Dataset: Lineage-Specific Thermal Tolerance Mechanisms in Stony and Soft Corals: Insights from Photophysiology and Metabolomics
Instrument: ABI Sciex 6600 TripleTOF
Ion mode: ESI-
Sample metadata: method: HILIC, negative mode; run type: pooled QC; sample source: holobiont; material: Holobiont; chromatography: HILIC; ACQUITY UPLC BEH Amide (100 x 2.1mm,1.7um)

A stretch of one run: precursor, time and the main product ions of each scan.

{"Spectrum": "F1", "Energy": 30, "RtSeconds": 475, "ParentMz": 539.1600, "mz_values": [521.1257,410.0805,141.0114], "intensity_values": [100,44,26]}

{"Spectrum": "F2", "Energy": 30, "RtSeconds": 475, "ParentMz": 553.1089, "mz_values": [553.1108,535.0813,141.0139,535.1230,509.1138,265.1554,424.0691], "intensity_values": [100,17,8,8,7,5,3]}

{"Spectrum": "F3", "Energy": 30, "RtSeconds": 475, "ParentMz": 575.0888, "mz_values": [575.0961,531.1066,128.0335,59.0151], "intensity_values": [100,28,2,2]}

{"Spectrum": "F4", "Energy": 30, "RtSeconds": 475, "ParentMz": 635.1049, "mz_values": [575.0840,537.1470,575.1075,537.1187,547.2375], "intensity_values": [100,23,20,13,7]}

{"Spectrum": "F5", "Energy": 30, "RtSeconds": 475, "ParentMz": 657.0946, "mz_values": [597.0788,657.0862,559.1088,603.0653], "intensity_values": [100,91,58,40]}

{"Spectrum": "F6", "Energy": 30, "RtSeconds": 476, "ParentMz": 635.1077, "mz_values": [575.0922,635.1064,537.1402,515.1611,617.1069,531.1124,179.0499,575.0581,560.1209,557.0795,89.0245,563.9584,61.9927,531.0705,490.8719], "intensity_values": [100,70,17,10,8,7,5,3,3,3,3,2,2,2,2]}

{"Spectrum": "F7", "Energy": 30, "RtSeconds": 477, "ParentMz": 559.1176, "mz_values": [559.1240,541.1219,515.1181,279.0508,301.0225,430.0885,540.7235,479.7598,430.0581,430.0776,414.9356,265.1454,78.9589,489.7719,301.0346,279.0340,238.8926], "intensity_values": [100,9,5,3,3,3,2,2,2,2,2,1,1,1,1,1,1]}

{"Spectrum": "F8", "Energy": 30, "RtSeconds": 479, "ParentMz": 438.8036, "mz_values": [265.1480,378.7877,396.7859], "intensity_values": [100,8,3]}

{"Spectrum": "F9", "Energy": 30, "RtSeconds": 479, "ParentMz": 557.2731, "mz_values": [557.2766,283.1482,141.0123,59.0148], "intensity_values": [100,5,2,2]}

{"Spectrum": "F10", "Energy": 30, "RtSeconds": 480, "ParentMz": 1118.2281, "mz_values": [1118.2421,1038.2848,1025.2028,515.0408,1038.6521,1025.9690], "intensity_values": [100,2,1,1,1,1]}

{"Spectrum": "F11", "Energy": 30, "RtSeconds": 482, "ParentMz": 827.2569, "mz_values": [665.2052,503.1707,647.1877,545.1722,503.1825,707.2372,263.0793,341.1063,723.7894,141.0187,59.0154,485.1608,665.2251,647.2406,161.0497], "intensity_values": [100,87,85,72,58,55,42,29,28,25,24,17,13,13,13]}

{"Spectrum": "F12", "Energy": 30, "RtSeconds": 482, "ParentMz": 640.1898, "mz_values": [61.9889], "intensity_values": [100]}

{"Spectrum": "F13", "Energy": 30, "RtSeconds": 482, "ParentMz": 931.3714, "mz_values": [265.1498], "intensity_values": [100]}

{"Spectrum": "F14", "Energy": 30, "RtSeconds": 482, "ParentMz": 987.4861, "mz_values": [987.4833,987.4560], "intensity_values": [100,19]}

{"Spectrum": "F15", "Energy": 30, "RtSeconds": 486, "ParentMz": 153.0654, "mz_values": [116.9532,123.0435,99.9487], "intensity_values": [100,12,10]}

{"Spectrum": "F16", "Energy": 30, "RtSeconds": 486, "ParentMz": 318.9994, "mz_values": [238.8921,158.9282], "intensity_values": [100,6]}

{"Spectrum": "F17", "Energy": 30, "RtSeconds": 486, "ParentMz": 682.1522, "mz_values": [682.1584,664.1400,553.1123,424.0656], "intensity_values": [100,10,9,5]}

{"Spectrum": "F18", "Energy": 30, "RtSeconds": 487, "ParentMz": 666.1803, "mz_values": [666.1784,648.1519,537.1472,630.1318,279.0660,408.0912,563.9307,128.0370,648.1895,161.0471,141.0159,546.1545,59.0158], "intensity_values": [100,20,11,6,5,5,4,3,3,2,1,1,1]}

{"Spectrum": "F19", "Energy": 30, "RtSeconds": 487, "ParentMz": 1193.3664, "mz_values": [1133.3623,1133.4492], "intensity_values": [100,3]}

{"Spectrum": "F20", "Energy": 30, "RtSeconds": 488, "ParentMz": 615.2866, "mz_values": [615.2854,552.8555,579.8120,561.8184,356.1483,141.0156,597.7648], "intensity_values": [100,25,21,20,12,8,5]}

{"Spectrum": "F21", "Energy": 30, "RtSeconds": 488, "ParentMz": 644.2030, "mz_values": [644.2065,626.2024,626.1796,239.0616,386.1164,515.1689,515.1459,257.0769,158.1637], "intensity_values": [100,4,4,3,3,2,1,1,1]}

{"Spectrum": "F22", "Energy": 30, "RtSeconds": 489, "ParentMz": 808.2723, "mz_values": [790.2681,748.2371,304.1049,706.2351,262.0825,748.2608,59.0142], "intensity_values": [100,66,62,52,39,35,2]}

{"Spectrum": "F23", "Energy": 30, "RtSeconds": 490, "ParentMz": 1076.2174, "mz_values": [1076.2253,1076.2511,1076.1678], "intensity_values": [100,17,11]}

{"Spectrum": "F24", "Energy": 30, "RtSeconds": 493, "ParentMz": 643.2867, "mz_values": [625.2667,528.2638,299.1981,625.3562,141.0141,59.0143,613.3931], "intensity_values": [100,92,55,40,38,27,20]}

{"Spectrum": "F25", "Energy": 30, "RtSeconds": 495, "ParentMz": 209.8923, "mz_values": [78.9582,158.9275,138.0149,97.9858,79.9615], "intensity_values": [100,13,4,3,3]}

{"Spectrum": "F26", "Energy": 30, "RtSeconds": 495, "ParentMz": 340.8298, "mz_values": [260.8612,238.8948,340.8253,249.9776,214.9706,248.9781,258.9150,220.9048,320.8780,241.0039,61.9868,296.9161,214.9272,59.0149,280.8805,262.8492,258.9680,240.9911,220.8886,249.9964,198.9025,214.9130,198.9215,252.8905,252.9485,216.9018], "intensity_values": [100,49,35,28,21,20,16,16,12,11,11,10,9,8,7,7,7,6,6,6,6,6,5,4,4,2]}

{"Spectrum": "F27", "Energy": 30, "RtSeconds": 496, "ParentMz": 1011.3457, "mz_values": [951.3316,993.3519,526.1730,993.3280,1011.3453,454.1533,909.3474,304.0976,610.1942,382.1331], "intensity_values": [100,22,17,11,9,6,5,4,4,2]}

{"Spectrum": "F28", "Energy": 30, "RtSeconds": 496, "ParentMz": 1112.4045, "mz_values": [1011.3555,951.3466,993.3348,1011.3074,526.1907,999.7918,998.6074,526.1716,993.3724,951.3091,993.2688,909.3207,909.2863], "intensity_values": [100,46,24,16,14,12,12,12,12,11,5,3,2]}

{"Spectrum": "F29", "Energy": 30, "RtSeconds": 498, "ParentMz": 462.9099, "mz_values": [400.8474,342.8643,59.0117,59.0175], "intensity_values": [100,74,31,8]}

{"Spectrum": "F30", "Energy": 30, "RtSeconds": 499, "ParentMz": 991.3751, "mz_values": [991.3851,894.9218,898.5883,59.0156,861.6117], "intensity_values": [100,5,3,2,2]}

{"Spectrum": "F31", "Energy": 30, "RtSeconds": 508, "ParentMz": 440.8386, "mz_values": [265.1466,267.1463,342.8293,266.1472,298.9241,422.8636,340.8914,314.9175,422.8910,404.8747,422.8477,360.8560,362.8097,362.8974,340.8422,314.8677,59.0142,396.9451,380.8270,378.7943,362.8490,334.8286,334.8877], "intensity_values": [100,37,11,8,7,5,4,4,4,4,4,3,3,3,3,3,3,2,2,2,2,2,2]}

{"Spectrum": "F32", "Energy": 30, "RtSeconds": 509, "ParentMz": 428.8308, "mz_values": [59.0149,116.9248,302.9383,346.8740,60.9963,78.9589], "intensity_values": [100,54,43,12,10,6]}

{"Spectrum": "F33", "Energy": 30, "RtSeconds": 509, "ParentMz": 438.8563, "mz_values": [265.1473,340.8310], "intensity_values": [100,3]}

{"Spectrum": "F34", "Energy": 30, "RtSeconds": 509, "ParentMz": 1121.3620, "mz_values": [959.3196,1121.3517,797.2441,839.2612,1001.3257,1043.3167,665.2076,797.2817,899.2690,1061.3726,959.2436,1043.3586,959.2770,899.3212,992.3118,881.2936,665.1831], "intensity_values": [100,24,24,18,17,16,14,11,9,8,7,7,6,5,2,2,2]}

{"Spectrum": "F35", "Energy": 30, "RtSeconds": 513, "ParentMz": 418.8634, "mz_values": [340.8279,358.8388,260.8603,238.8921,382.8464,402.7841,382.8165,356.8674,356.9293,59.0138,158.9313,318.8427,382.8852,340.8708,338.8459,276.9288,276.9608,256.9018,400.8466], "intensity_values": [100,26,15,13,11,10,9,6,6,5,5,4,4,4,4,3,3,3,3]}

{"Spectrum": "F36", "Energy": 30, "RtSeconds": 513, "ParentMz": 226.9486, "mz_values": [59.0135,153.0072,183.0065,148.9797,166.9781,137.0085,123.0098], "intensity_values": [100,50,38,33,32,7,7]}

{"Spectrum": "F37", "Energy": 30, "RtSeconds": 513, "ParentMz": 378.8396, "mz_values": [360.8731,316.9169,238.8918,318.8568,340.8275,278.9283,59.0144,158.9252,360.9344,274.8769,300.8349,278.8592,342.8772,298.9601,116.9321,78.9587,126.9016,256.8930], "intensity_values": [100,82,78,63,61,51,42,39,33,29,23,22,16,15,14,12,10,7]}

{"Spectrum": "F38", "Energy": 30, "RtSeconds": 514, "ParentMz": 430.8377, "mz_values": [348.8917,59.0132,269.0408,266.9443,334.8564,158.9275,222.9231,141.0132,304.9005,103.9683,286.9216,116.9298,104.9486,254.9074,238.8924,386.8563,254.8749], "intensity_values": [100,61,45,32,28,25,23,23,20,20,20,17,16,12,12,8,6]}

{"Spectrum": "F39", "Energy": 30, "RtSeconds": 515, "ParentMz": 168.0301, "mz_values": [149.9759,120.9416,121.9428,78.9584,123.0160,150.0104,125.0218,41.9981,78.9178,76.9670], "intensity_values": [100,63,62,18,16,14,12,10,9,6]}

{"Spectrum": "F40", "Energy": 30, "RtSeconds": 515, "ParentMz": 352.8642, "mz_values": [256.8829,59.0145,316.8383,316.9290,316.8229,312.8904,191.0505,116.9262,274.8836,270.9576,268.1353,78.9568,61.9861,316.9020,292.9102,238.8704,334.8371,274.8521,117.9310], "intensity_values": [100,81,50,48,46,33,33,32,31,23,23,21,20,17,16,15,12,8,5]}

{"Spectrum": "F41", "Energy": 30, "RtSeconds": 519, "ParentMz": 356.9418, "mz_values": [338.8497,276.8817,59.0138,230.9484,256.9716,61.9893,320.9082,276.8465,294.8982,78.9594,292.8853,296.8722,278.8979,260.8572,257.9169,250.9007,272.8692,268.9036,250.8849,294.8422,294.8839,274.8978,230.9040,256.8592,168.9395], "intensity_values": [100,99,87,83,70,69,60,55,52,46,42,34,33,32,32,31,24,24,23,17,17,16,10,8,6]}

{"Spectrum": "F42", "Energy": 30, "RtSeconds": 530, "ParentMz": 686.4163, "mz_values": [686.4235,642.3946,624.8093,145.0960,642.4253], "intensity_values": [100,15,6,1,1]}

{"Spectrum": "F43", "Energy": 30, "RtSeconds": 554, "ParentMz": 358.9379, "mz_values": [260.8594,340.8284,59.0144,217.0024,238.8924,322.8791,276.9359,173.0158,194.9363,258.8898,232.8997,340.8683,340.9337,322.9212,298.9009,296.8909,280.9123,278.9237,260.8294,258.9263,61.9882,278.8475,260.9530,256.8908,258.9075,153.0129,296.8698,252.8861], "intensity_values": [100,80,73,30,22,22,20,18,15,11,11,11,11,10,10,10,10,10,9,9,9,7,7,7,6,5,5,5]}

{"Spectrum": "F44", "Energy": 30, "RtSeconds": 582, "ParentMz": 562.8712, "mz_values": [471.9558,339.9136,562.8782,526.7479,248.9823,518.8546,339.8894,471.9759,59.0135,526.7621,462.8420,248.9696,145.1044,544.9151], "intensity_values": [100,48,40,28,23,18,18,14,7,7,7,6,4,4]}

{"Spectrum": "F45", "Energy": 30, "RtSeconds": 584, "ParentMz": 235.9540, "mz_values": [61.9889], "intensity_values": [100]}

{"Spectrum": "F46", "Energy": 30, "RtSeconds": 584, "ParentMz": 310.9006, "mz_values": [274.8819,232.9244], "intensity_values": [100,4]}

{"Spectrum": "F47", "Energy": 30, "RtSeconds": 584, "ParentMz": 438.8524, "mz_values": [265.1468], "intensity_values": [100]}

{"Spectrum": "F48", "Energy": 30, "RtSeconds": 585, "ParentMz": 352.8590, "mz_values": [352.8581,59.0155,96.9673,238.8672,232.9209,116.9274,298.8543,118.9229,272.8760], "intensity_values": [100,67,66,51,51,36,22,15,11]}

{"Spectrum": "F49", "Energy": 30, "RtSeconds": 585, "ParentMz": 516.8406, "mz_values": [265.1472,480.8112,420.8430,480.8389,498.8312,444.8125,420.8026,378.8246,96.9632,398.8532], "intensity_values": [100,20,14,11,9,7,7,5,4,3]}

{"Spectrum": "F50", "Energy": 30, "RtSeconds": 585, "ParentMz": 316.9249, "mz_values": [194.9082,116.9307,280.9054,298.8761,78.9575,61.9895,298.9562], "intensity_values": [100,68,29,23,12,10,8]}

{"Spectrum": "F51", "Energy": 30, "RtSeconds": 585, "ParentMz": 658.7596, "mz_values": [562.7950,622.7735,622.8022,61.9892], "intensity_values": [100,79,39,8]}
